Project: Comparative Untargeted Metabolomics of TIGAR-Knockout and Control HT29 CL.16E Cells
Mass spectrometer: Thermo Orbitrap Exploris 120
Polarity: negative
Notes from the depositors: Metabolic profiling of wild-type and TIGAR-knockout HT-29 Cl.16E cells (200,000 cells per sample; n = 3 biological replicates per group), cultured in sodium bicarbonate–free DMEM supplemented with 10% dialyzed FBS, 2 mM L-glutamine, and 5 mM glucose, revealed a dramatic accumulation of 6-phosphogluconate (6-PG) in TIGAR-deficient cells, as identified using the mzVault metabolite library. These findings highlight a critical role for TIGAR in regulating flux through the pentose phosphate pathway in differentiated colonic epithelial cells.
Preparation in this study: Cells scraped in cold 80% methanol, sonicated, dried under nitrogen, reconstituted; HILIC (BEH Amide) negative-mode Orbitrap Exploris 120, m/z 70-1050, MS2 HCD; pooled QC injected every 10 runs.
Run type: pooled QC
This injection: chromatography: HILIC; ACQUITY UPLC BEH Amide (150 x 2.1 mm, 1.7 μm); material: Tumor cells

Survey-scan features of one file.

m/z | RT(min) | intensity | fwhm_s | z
611.1446 | 5.97 | 1.2e8 | 3 | 1
569.5513 | 5.97 | 9.3e6 | 3 | 2
305.0688 | 5.97 | 3.4e7 | 3 | 2
426.0217 | 5.97 | 7.9e6 | 6 | -
134.0472 | 5.98 | 7.1e6 | 6 | 1
505.9884 | 5.99 | 6.1e7 | 7 | 1
263.4753 | 5.99 | 1.5e7 | 6 | 1
527.9579 | 6.00 | 2.7e7 | 6 | 1
78.9590 | 6.00 | 9.0e6 | 1 | -
94.9806 | 6.01 | 1.8e7 | 2 | -
94.9806 | 6.03 | 1.8e7 | 1 | -
96.9696 | 6.03 | 1.4e7 | 5 | -
78.9590 | 6.03 | 9.6e6 | 1 | -
96.9696 | 6.04 | 1.1e7 | 2 | -
76.9700 | 6.04 | 8.0e6 | 5 | -
119.0170 | 6.04 | 7.0e6 | 12 | -
111.0088 | 6.05 | 8.1e6 | 1 | -
94.9806 | 6.05 | 1.7e7 | 3 | -
76.9700 | 6.06 | 6.3e6 | 3 | -
96.9696 | 6.06 | 4.8e7 | 1 | 1
78.9591 | 6.06 | 2.4e7 | 1 | -
78.9590 | 6.07 | 3.4e7 | 3 | -
280.0357 | 6.07 | 1.6e7 | 5 | 1
244.0592 | 6.08 | 1.2e7 | 5 | 1
78.9590 | 6.08 | 3.4e7 | 3 | -
96.9696 | 6.09 | 7.1e7 | 6 | -
548.1908 | 6.09 | 1.3e7 | 4 | -
168.0431 | 6.09 | 6.9e6 | 6 | 1
182.0588 | 6.09 | 2.1e7 | 6 | 1
78.9590 | 6.12 | 2.6e7 | 4 | -
184.9612 | 6.12 | 1.4e7 | 8 | -
76.9700 | 6.12 | 6.5e6 | 2 | -
482.9610 | 6.14 | 1.9e7 | 6 | 1
504.9306 | 6.14 | 7.1e6 | 6 | 1
94.9806 | 6.15 | 1.9e7 | 2 | -
111.0088 | 6.16 | 6.6e6 | 1 | -
119.0170 | 6.17 | 7.4e6 | 1 | -
76.9700 | 6.18 | 7.6e6 | 3 | -
96.9696 | 6.18 | 2.7e7 | 4 | -
162.9579 | 6.18 | 7.9e6 | 32 | -
94.9806 | 6.20 | 1.9e7 | 1 | -
78.9590 | 6.20 | 1.6e7 | 3 | -
94.9806 | 6.22 | 2.1e7 | 2 | -
191.0197 | 6.23 | 2.5e7 | 31 | -
111.0088 | 6.23 | 8.0e6 | 4 | -
119.0170 | 6.23 | 7.5e6 | 3 | -
184.9612 | 6.24 | 1.4e7 | 8 | -
111.0088 | 6.24 | 7.9e6 | 4 | -
119.0170 | 6.24 | 7.5e6 | 5 | -
94.9807 | 6.28 | 2.0e7 | 1 | -
194.9058 | 6.29 | 8.9e6 | 5 | -
78.9590 | 6.29 | 9.2e6 | 5 | -
162.9579 | 6.31 | 7.5e6 | 2 | -
174.9469 | 6.32 | 6.7e6 | 2 | -
76.9701 | 6.33 | 8.6e6 | 2 | -
96.9696 | 6.34 | 8.5e6 | 2 | -
174.9469 | 6.34 | 7.8e6 | 2 | -
94.9806 | 6.34 | 2.3e7 | 2 | -
184.9612 | 6.34 | 1.4e7 | 2 | -
194.9058 | 6.35 | 1.2e7 | 4 | -
94.9806 | 6.36 | 2.1e7 | 1 | -
184.9612 | 6.37 | 1.3e7 | 2 | -
94.9806 | 6.37 | 2.3e7 | 2 | -
76.9700 | 6.37 | 9.5e6 | 14 | -
78.9590 | 6.37 | 9.2e6 | 2 | -
119.0170 | 6.37 | 7.4e6 | 6 | -
194.9058 | 6.38 | 1.2e7 | 2 | -
174.9469 | 6.38 | 8.2e6 | 4 | -
162.9579 | 6.38 | 7.3e6 | 6 | -
94.9806 | 6.40 | 2.2e7 | 1 | -
184.9612 | 6.41 | 1.3e7 | 2 | -
94.9806 | 6.42 | 2.2e7 | 3 | -
78.9590 | 6.42 | 8.7e6 | 3 | -
234.9137 | 6.42 | 1.3e7 | 27 | -
96.9696 | 6.42 | 7.6e6 | 3 | -
184.9612 | 6.43 | 1.4e7 | 1 | -
76.9700 | 6.43 | 8.6e6 | 1 | -
96.9696 | 6.43 | 7.8e6 | 4 | -
119.0170 | 6.43 | 7.5e6 | 2 | -
162.9579 | 6.43 | 7.4e6 | 2 | -
111.0088 | 6.45 | 7.5e6 | 2 | -
174.9469 | 6.45 | 7.0e6 | 1 | -
76.9700 | 6.47 | 8.4e6 | 1 | -
119.0170 | 6.47 | 7.2e6 | 1 | -
194.9058 | 6.47 | 1.2e7 | 5 | -
78.9590 | 6.47 | 7.9e6 | 5 | -
111.0088 | 6.47 | 7.9e6 | 5 | -
174.9469 | 6.47 | 7.6e6 | 4 | -
184.9612 | 6.48 | 1.4e7 | 5 | -
76.9700 | 6.50 | 9.5e6 | 4 | -
162.9579 | 6.50 | 8.0e6 | 4 | -
119.0170 | 6.50 | 7.9e6 | 7 | -
96.9696 | 6.50 | 6.8e6 | 2 | -
94.9806 | 6.52 | 2.4e7 | 2 | 1
76.9700 | 6.52 | 9.6e6 | 4 | -
76.9700 | 6.52 | 8.9e6 | 1 | -
174.9469 | 6.53 | 6.9e6 | 4 | -
94.9806 | 6.57 | 2.4e7 | 4 | 1
184.9612 | 6.57 | 1.3e7 | 5 | -
162.9579 | 6.57 | 7.7e6 | 5 | -
94.9806 | 6.59 | 2.3e7 | 1 | -
194.9058 | 6.59 | 1.2e7 | 4 | -
76.9700 | 6.59 | 8.8e6 | 2 | -
119.0170 | 6.60 | 7.2e6 | 1 | -
94.9806 | 6.61 | 2.4e7 | 1 | 1
194.9058 | 6.61 | 1.4e7 | 5 | -
174.9469 | 6.61 | 6.6e6 | 5 | -
78.9590 | 6.61 | 6.4e6 | 7 | -
111.0088 | 6.62 | 6.3e6 | 6 | -
94.9806 | 6.63 | 2.4e7 | 2 | 1
76.9700 | 6.63 | 9.5e6 | 4 | -
119.0170 | 6.63 | 8.1e6 | 2 | -
96.9696 | 6.63 | 6.2e6 | 2 | -
76.9701 | 6.64 | 8.9e6 | 1 | -
162.9579 | 6.64 | 7.7e6 | 4 | -
94.9806 | 6.65 | 2.3e7 | 1 | -
184.9612 | 6.65 | 1.2e7 | 1 | -
94.9806 | 6.66 | 2.4e7 | 2 | -
119.0170 | 6.66 | 8.1e6 | 3 | -
94.9806 | 6.68 | 2.4e7 | 1 | -
76.9700 | 6.68 | 1.0e7 | 3 | -
184.9612 | 6.69 | 1.4e7 | 3 | -
162.9579 | 6.70 | 7.6e6 | 2 | -
94.9806 | 6.71 | 2.5e7 | 2 | -
184.9612 | 6.72 | 1.3e7 | 4 | -
94.9806 | 6.74 | 2.6e7 | 2 | 1
119.0170 | 6.75 | 8.2e6 | 5 | -
194.9058 | 6.76 | 1.3e7 | 4 | -
76.9700 | 6.78 | 1.0e7 | 5 | -
184.9612 | 6.78 | 1.2e7 | 1 | -
94.9806 | 6.79 | 2.7e7 | 4 | 1
76.9700 | 6.81 | 1.0e7 | 1 | -
119.0170 | 6.81 | 8.5e6 | 3 | -
94.9806 | 6.81 | 2.6e7 | 2 | 1
194.9058 | 6.82 | 1.3e7 | 15 | -
94.9806 | 6.84 | 2.6e7 | 1 | -
76.9700 | 6.84 | 1.0e7 | 2 | -
154.9474 | 6.85 | 8.1e6 | 5 | -
76.9700 | 6.88 | 1.0e7 | 2 | -
119.0170 | 6.88 | 8.7e6 | 4 | -
94.9806 | 6.88 | 2.7e7 | 5 | -
76.9700 | 6.94 | 1.1e7 | 2 | -
94.9806 | 6.95 | 2.8e7 | 1 | -
119.0170 | 6.96 | 8.8e6 | 4 | -
182.9641 | 6.97 | 4.2e7 | 35 | -
94.9806 | 6.97 | 2.9e7 | 2 | 1
184.9612 | 6.97 | 1.4e7 | 37 | -
76.9700 | 6.97 | 1.1e7 | 2 | -
154.9474 | 6.97 | 9.6e6 | 6 | -
162.9579 | 6.97 | 8.3e6 | 20 | -
94.9806 | 6.99 | 2.7e7 | 1 | -
94.9806 | 7.01 | 2.8e7 | 1 | -
76.9700 | 7.03 | 1.1e7 | 2 | -
154.9474 | 7.03 | 9.8e6 | 4 | -
172.9579 | 7.03 | 8.5e6 | 19 | -
94.9806 | 7.05 | 2.9e7 | 2 | -
76.9700 | 7.05 | 1.2e7 | 2 | -
119.0170 | 7.05 | 9.4e6 | 2 | -
172.9579 | 7.05 | 9.2e6 | 2 | -
154.9474 | 7.05 | 1.1e7 | 2 | -
119.0170 | 7.07 | 9.8e6 | 5 | -
94.9806 | 7.08 | 2.6e7 | 3 | -
76.9701 | 7.12 | 7.8e6 | 2 | -
94.9806 | 7.13 | 1.9e7 | 3 | -
119.0170 | 7.16 | 7.5e6 | 2 | -
94.9806 | 7.16 | 1.9e7 | 6 | -
95.9857 | 7.16 | 7.0e6 | 4 | -
238.8593 | 7.17 | 9.4e6 | 3 | -
95.9857 | 7.20 | 8.1e6 | 4 | 1
116.9596 | 7.20 | 8.5e6 | 9 | -
154.9155 | 7.20 | 8.4e6 | 9 | -
119.0170 | 7.20 | 7.3e6 | 5 | -
374.7728 | 7.22 | 1.4e7 | 8 | -
236.8611 | 7.23 | 5.3e7 | 8 | 1
292.8277 | 7.23 | 1.5e7 | 8 | -
430.7394 | 7.23 | 6.8e6 | 7 | 1
76.9700 | 7.27 | 7.0e6 | 3 | -
119.0170 | 7.28 | 7.4e6 | 2 | -
94.9806 | 7.29 | 1.8e7 | 2 | -
76.9700 | 7.30 | 8.0e6 | 1 | -
94.9806 | 7.30 | 2.1e7 | 2 | -
162.9579 | 7.30 | 8.6e6 | 33 | -
94.9806 | 7.31 | 2.1e7 | 1 | -
76.9700 | 7.33 | 8.9e6 | 2 | -
94.9806 | 7.33 | 2.3e7 | 3 | -
119.0170 | 7.33 | 8.2e6 | 1 | -
94.9806 | 7.38 | 2.2e7 | 2 | -
119.0170 | 7.38 | 8.7e6 | 4 | -
94.9806 | 7.44 | 2.1e7 | 2 | -
220.8872 | 7.47 | 1.0e7 | 6 | 1
204.9132 | 7.49 | 9.7e6 | 2 | -
260.8797 | 7.49 | 6.1e6 | 6 | 1
204.9132 | 7.52 | 1.1e7 | 2 | -
188.9393 | 7.52 | 8.4e6 | 2 | -
188.9393 | 7.55 | 1.3e7 | 2 | -
140.9781 | 7.55 | 8.3e6 | 4 | -
244.9058 | 7.56 | 1.5e7 | 8 | 1
310.8776 | 7.56 | 1.3e7 | 8 | -
350.8694 | 7.56 | 1.3e7 | 9 | 1
184.9612 | 7.57 | 1.2e7 | 5 | -
122.9676 | 7.58 | 1.6e7 | 5 | -
416.8414 | 7.58 | 1.4e7 | 9 | 1
188.9393 | 7.59 | 1.8e7 | 2 | -
456.8340 | 7.59 | 7.4e6 | 9 | -
162.9599 | 7.60 | 3.1e7 | 5 | -
122.9676 | 7.60 | 1.9e7 | 1 | -
184.9612 | 7.62 | 1.1e7 | 18 | -
122.9676 | 7.63 | 2.1e7 | 2 | -
119.0170 | 7.63 | 7.0e6 | 5 | -
188.9393 | 7.65 | 2.3e7 | 2 | -
119.0170 | 7.66 | 6.4e6 | 1 | -
122.9676 | 7.67 | 2.3e7 | 4 | 1
140.9782 | 7.67 | 1.4e7 | 4 | -
188.9393 | 7.70 | 2.4e7 | 1 | -
140.9782 | 7.71 | 1.5e7 | 3 | -
119.0170 | 7.72 | 6.3e6 | 4 | -
122.9676 | 7.73 | 2.4e7 | 6 | -
140.9781 | 7.75 | 1.4e7 | 1 | -
94.9806 | 7.76 | 2.1e7 | 12 | -
119.0170 | 7.76 | 6.2e6 | 3 | -
162.9600 | 7.76 | 4.4e7 | 13 | -
188.9393 | 7.76 | 2.6e7 | 6 | 1
312.9143 | 7.76 | 1.2e7 | 18 | -
206.9499 | 7.78 | 1.2e7 | 20 | -
76.9700 | 7.80 | 7.9e6 | 14 | -
268.9244 | 7.80 | 3.8e7 | 18 | -
122.9676 | 7.81 | 2.5e7 | 1 | -
140.9782 | 7.81 | 1.6e7 | 6 | -
359.8907 | 7.81 | 1.2e7 | 16 | -
293.9197 | 7.81 | 1.0e7 | 17 | -
465.8554 | 7.81 | 6.1e6 | 15 | -
632.7926 | 7.82 | 1.2e7 | 12 | -
188.9393 | 7.82 | 2.6e7 | 1 | -
119.0170 | 7.82 | 6.4e6 | 6 | -
506.8321 | 7.83 | 2.2e7 | 16 | -
546.8246 | 7.83 | 1.8e7 | 15 | -
791.7389 | 7.83 | 7.3e6 | 10 | 1
440.8600 | 7.83 | 3.4e7 | 17 | -
718.7606 | 7.83 | 2.0e7 | 13 | 1
738.7569 | 7.83 | 1.0e7 | 12 | 1
399.8834 | 7.84 | 1.0e7 | 16 | -
334.8962 | 7.85 | 6.4e7 | 18 | -
367.8814 | 7.85 | 2.6e7 | 15 | -
665.7786 | 7.85 | 1.3e7 | 12 | -
559.8143 | 7.85 | 8.0e6 | 14 | 1
294.9036 | 7.85 | 2.4e7 | 18 | 1
347.8851 | 7.85 | 2.3e7 | 15 | -
824.7250 | 7.85 | 2.2e7 | 13 | 1
685.7747 | 7.85 | 1.2e7 | 12 | -
400.8674 | 7.85 | 8.1e7 | 16 | -
228.9318 | 7.85 | 7.1e7 | 19 | -
612.7963 | 7.85 | 3.1e7 | 15 | -
188.9393 | 7.85 | 2.7e7 | 2 | -
930.6889 | 7.85 | 1.2e7 | 12 | -
771.7426 | 7.85 | 7.8e6 | 12 | 1
652.7890 | 7.85 | 7.1e6 | 14 | 1
94.9806 | 7.89 | 2.2e7 | 4 | -
94.9806 | 7.90 | 2.1e7 | 1 | -
94.9806 | 7.91 | 2.3e7 | 1 | -
76.9700 | 7.91 | 9.0e6 | 2 | -
119.0170 | 7.91 | 7.6e6 | 2 | -
94.9806 | 7.92 | 2.4e7 | 1 | -
76.9700 | 7.92 | 9.1e6 | 1 | -
94.9806 | 7.94 | 2.4e7 | 1 | -
154.9474 | 7.95 | 6.4e6 | 1 | -
76.9700 | 7.98 | 1.0e7 | 2 | -
154.9474 | 8.00 | 7.7e6 | 3 | -
76.9700 | 8.01 | 1.0e7 | 2 | -
94.9806 | 8.03 | 2.8e7 | 1 | -
76.9700 | 8.03 | 1.1e7 | 2 | -
154.9474 | 8.04 | 9.6e6 | 3 | -
94.9806 | 8.07 | 3.2e7 | 3 | -
76.9700 | 8.08 | 1.2e7 | 3 | -
94.9806 | 8.09 | 3.1e7 | 2 | -
76.9700 | 8.12 | 1.2e7 | 1 | -
94.9806 | 8.13 | 3.1e7 | 1 | -
119.0170 | 8.13 | 1.0e7 | 2 | -
94.9806 | 8.14 | 3.4e7 | 4 | -
184.9612 | 8.15 | 1.0e7 | 29 | -
119.0170 | 8.20 | 9.7e6 | 1 | -
94.9806 | 8.21 | 3.5e7 | 4 | -
76.9700 | 8.24 | 1.4e7 | 2 | -
119.0170 | 8.25 | 9.6e6 | 2 | -
94.9806 | 8.25 | 3.4e7 | 1 | -
94.9806 | 8.27 | 3.4e7 | 4 | -
76.9700 | 8.29 | 1.2e7 | 1 | -
94.9806 | 8.30 | 3.2e7 | 1 | -
94.9806 | 8.35 | 4.2e7 | 4 | -
76.9700 | 8.35 | 1.4e7 | 1 | -
119.0171 | 8.38 | 1.1e7 | 2 | -
76.9700 | 8.40 | 2.5e7 | 5 | -
154.9474 | 8.42 | 2.9e7 | 6 | 1
184.9612 | 8.44 | 1.0e7 | 3 | -
94.9806 | 8.44 | 8.5e7 | 3 | -
232.9247 | 8.46 | 1.7e7 | 14 | -
154.9474 | 8.47 | 3.1e7 | 6 | 1
194.9058 | 8.47 | 1.6e7 | 11 | -
172.9579 | 8.47 | 2.9e7 | 18 | -
292.8915 | 8.47 | 9.6e6 | 12 | -
196.9943 | 8.47 | 9.5e6 | 42 | -
94.9806 | 8.48 | 8.5e7 | 3 | 1
76.9700 | 8.48 | 3.2e7 | 6 | -
119.0170 | 8.48 | 2.0e7 | 5 | 1
76.9700 | 8.51 | 2.8e7 | 1 | -
76.9701 | 8.52 | 2.4e7 | 1 | -
184.9612 | 8.52 | 1.1e7 | 4 | -
119.0170 | 8.53 | 1.7e7 | 3 | -
76.9701 | 8.54 | 2.2e7 | 2 | -
119.0170 | 8.54 | 1.7e7 | 1 | -
94.9806 | 8.56 | 5.6e7 | 1 | -
184.9612 | 8.57 | 1.1e7 | 3 | -
94.9806 | 8.57 | 6.2e7 | 2 | -
76.9700 | 8.57 | 2.2e7 | 3 | -
119.0171 | 8.57 | 1.5e7 | 1 | -
119.0171 | 8.60 | 1.3e7 | 2 | -
94.9806 | 8.60 | 5.1e7 | 5 | -
76.9701 | 8.62 | 1.7e7 | 2 | -
76.9700 | 8.63 | 1.9e7 | 2 | -
94.9806 | 8.69 | 3.7e7 | 5 | -
76.9700 | 8.71 | 1.4e7 | 3 | -
119.0170 | 8.74 | 9.1e6 | 2 | -
76.9700 | 8.76 | 1.3e7 | 1 | -
184.9612 | 8.77 | 1.4e7 | 30 | -
94.9806 | 8.78 | 3.5e7 | 5 | -
76.9701 | 8.78 | 1.3e7 | 1 | -
76.9700 | 8.79 | 1.3e7 | 1 | -
119.0170 | 8.79 | 9.4e6 | 2 | 1
76.9700 | 8.80 | 1.3e7 | 1 | -
76.9700 | 8.81 | 1.4e7 | 1 | -
119.0170 | 8.81 | 9.5e6 | 3 | 1
76.9700 | 8.83 | 1.3e7 | 2 | -
94.9806 | 8.85 | 3.0e7 | 1 | -
94.9806 | 8.86 | 3.3e7 | 3 | -
76.9700 | 8.86 | 1.3e7 | 3 | -
119.0170 | 8.86 | 9.4e6 | 3 | -
94.9806 | 8.92 | 3.3e7 | 5 | -
76.9700 | 8.92 | 1.3e7 | 2 | -
76.9700 | 8.93 | 1.3e7 | 1 | -
119.0170 | 8.95 | 8.7e6 | 1 | -
76.9701 | 8.98 | 1.2e7 | 2 | -
76.9700 | 8.99 | 1.4e7 | 3 | -
119.0170 | 9.00 | 8.9e6 | 3 | 1
76.9700 | 9.01 | 1.3e7 | 7 | -
94.9806 | 9.02 | 3.2e7 | 2 | -
119.0170 | 9.03 | 8.6e6 | 4 | -
94.9806 | 9.04 | 3.1e7 | 2 | -
255.2330 | 9.07 | 8.1e6 | 18 | 1
94.9806 | 9.09 | 3.2e7 | 2 | -
94.9806 | 9.12 | 2.9e7 | 1 | -
119.0170 | 9.14 | 7.6e6 | 2 | -
94.9806 | 9.14 | 2.8e7 | 2 | -
184.9612 | 9.14 | 1.0e7 | 4 | -
94.9806 | 9.17 | 2.4e7 | 2 | 1
76.9701 | 9.19 | 8.4e6 | 1 | -
119.0170 | 9.21 | 8.3e6 | 4 | -
76.9700 | 9.25 | 8.8e6 | 3 | -
119.0170 | 9.25 | 7.9e6 | 3 | -
76.9700 | 9.27 | 9.2e6 | 3 | -
135.9451 | 9.29 | 6.6e6 | 10 | -
119.0170 | 9.35 | 6.7e6 | 11 | -
94.9806 | 9.36 | 2.3e7 | 4 | 1
94.9807 | 9.38 | 1.9e7 | 2 | -
76.9700 | 9.39 | 8.8e6 | 2 | -
76.9700 | 9.40 | 7.8e6 | 1 | -
94.9806 | 9.42 | 2.4e7 | 5 | -
76.9700 | 9.43 | 8.1e6 | 1 | -
135.9451 | 9.44 | 8.7e6 | 8 | -
94.9806 | 9.45 | 2.3e7 | 1 | -
76.9700 | 9.45 | 8.8e6 | 5 | -
94.9806 | 9.49 | 2.1e7 | 4 | 1
76.9700 | 9.54 | 7.7e6 | 2 | -
94.9806 | 9.54 | 2.1e7 | 2 | -
76.9700 | 9.55 | 7.6e6 | 3 | -
94.9806 | 9.61 | 2.1e7 | 2 | 1
76.9700 | 9.61 | 7.7e6 | 4 | -
184.9612 | 9.61 | 7.1e6 | 1 | -
94.9806 | 9.67 | 2.0e7 | 1 | -
184.9612 | 9.67 | 7.1e6 | 4 | -
94.9806 | 9.68 | 2.1e7 | 2 | -
135.9451 | 9.70 | 9.7e6 | 18 | -
76.9701 | 9.71 | 7.3e6 | 2 | -
94.9806 | 9.72 | 2.1e7 | 2 | -
184.9612 | 9.72 | 7.4e6 | 6 | -
135.9451 | 9.75 | 9.8e6 | 2 | -
135.9451 | 9.78 | 9.5e6 | 3 | -
94.9806 | 9.78 | 2.0e7 | 2 | -
76.9700 | 9.78 | 7.6e6 | 1 | -
94.9806 | 9.79 | 2.1e7 | 2 | -
76.9700 | 9.82 | 7.9e6 | 5 | -
76.9700 | 9.88 | 7.7e6 | 2 | -
94.9806 | 9.89 | 2.0e7 | 4 | -
135.9451 | 9.89 | 9.6e6 | 9 | -
184.9612 | 9.89 | 7.5e6 | 7 | -
76.9701 | 9.92 | 7.1e6 | 1 | -
184.9612 | 9.95 | 7.2e6 | 4 | -
